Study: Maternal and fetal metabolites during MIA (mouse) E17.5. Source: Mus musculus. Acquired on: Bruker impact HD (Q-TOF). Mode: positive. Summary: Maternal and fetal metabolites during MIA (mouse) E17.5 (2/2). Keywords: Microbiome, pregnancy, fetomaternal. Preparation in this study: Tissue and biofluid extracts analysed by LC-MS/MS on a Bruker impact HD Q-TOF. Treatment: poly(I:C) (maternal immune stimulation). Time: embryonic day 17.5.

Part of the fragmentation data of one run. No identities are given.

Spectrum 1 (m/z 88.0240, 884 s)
# peak_mz	height
85.0091	34
86.0069	100
88.0250	24

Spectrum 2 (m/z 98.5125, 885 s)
# peak_mz	height
86.0066	8
87.0046	100
90.9512	11
95.0136	7
96.0102	99
97.0109	44

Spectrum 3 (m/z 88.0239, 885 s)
# peak_mz	height
77.0022	89
77.9992	81
78.0125	100
85.9946	89

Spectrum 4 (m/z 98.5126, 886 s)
# peak_mz	height
77.9994	11
86.0073	8
87.0050	100
90.9466	4
95.0115	10
96.0098	96
97.0116	14

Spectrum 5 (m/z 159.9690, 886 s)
# peak_mz	height
74.9560	13
85.0040	19
97.9659	51
111.9623	7
112.9347	11
113.0348	8
113.9639	91
114.9720	82
115.9636	21
115.9818	25
116.9744	8
118.9416	7
128.9037	9
128.9540	28
131.9267	5
131.9726	54
134.9847	7
135.9196	14
138.9841	10
139.1840	22
140.9601	8
141.9394	27
141.9569	53
142.9641	9
143.9613	11
143.9945	22
145.9734	12
146.9649	14
147.9865	14
148.9737	13
153.9493	10
155.0024	9
156.9876	12
159.9681	100

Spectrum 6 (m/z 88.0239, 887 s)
# peak_mz	height
74.9394	27
83.0000	27
86.0070	100

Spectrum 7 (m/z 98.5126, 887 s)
# peak_mz	height
78.0005	8
87.0044	86
88.0062	6
90.9481	9
96.0103	100
97.0102	6

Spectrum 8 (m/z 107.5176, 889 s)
# peak_mz	height
86.0079	100
87.0074	15
90.9035	9
93.0202	15
95.0111	97
96.0054	29
98.0120	23
104.0131	17

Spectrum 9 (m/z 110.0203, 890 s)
# peak_mz	height
77.9995	11
86.0079	5
87.0049	100
90.9488	4
96.0096	70
98.0141	11
99.0139	25
105.0153	7
108.0191	5
110.0202	8

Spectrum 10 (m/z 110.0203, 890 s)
# peak_mz	height
77.9999	8
86.0071	6
87.0048	100
96.0097	69
97.0095	4
98.0146	8
99.0136	18
105.0150	6
108.0192	4
110.0205	10

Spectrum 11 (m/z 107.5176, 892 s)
# peak_mz	height
86.0067	100
86.0955	17
87.0050	88
88.8622	9
89.9412	13
95.0108	50
96.0095	26
97.0795	13
97.9483	10
98.0128	18
99.0124	16
104.0126	15
105.0143	33

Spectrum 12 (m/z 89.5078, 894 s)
# peak_mz	height
78.0005	6
86.0080	7
87.0045	100

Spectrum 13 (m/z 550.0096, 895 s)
# peak_mz	height
113.9635	7
115.9616	23
133.9706	29
149.0098	4
202.9578	4
247.9307	12
341.9287	8
451.9500	4
525.9963	9
526.5031	8
526.9946	100
527.4910	26
527.9928	8
536.9979	6
537.4866	6
538.0061	5
538.4993	16

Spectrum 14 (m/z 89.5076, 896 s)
# peak_mz	height
77.9983	7
86.0083	6
87.0049	100
87.0648	5

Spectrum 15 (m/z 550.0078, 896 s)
# peak_mz	height
113.9644	5
115.9590	15
133.9703	21
184.9545	4
247.9200	4
250.9123	4
319.9381	4
525.9976	12
526.9929	100
527.5012	16
527.9939	5
528.9912	11
538.0014	4
538.5031	13
545.9603	4

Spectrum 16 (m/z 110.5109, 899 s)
# peak_mz	height
78.0012	6
86.0083	8
87.0057	100
89.0097	5
90.9510	7
96.0099	40
97.0100	7
99.0153	7
99.9478	11
105.0154	6
106.0166	6

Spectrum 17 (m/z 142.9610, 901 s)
# peak_mz	height
74.9545	9
77.9410	10
84.9603	39
90.9490	22
97.9377	11
97.9670	88
102.9401	5
105.9329	8
108.9632	9
113.9325	5
113.9629	100
114.9700	20
115.9791	11
117.9774	7
120.9660	10
122.0170	18
125.9613	9
126.9715	15
127.9666	9
128.9498	17
131.9720	64
133.9745	19
136.9509	12
140.9504	29
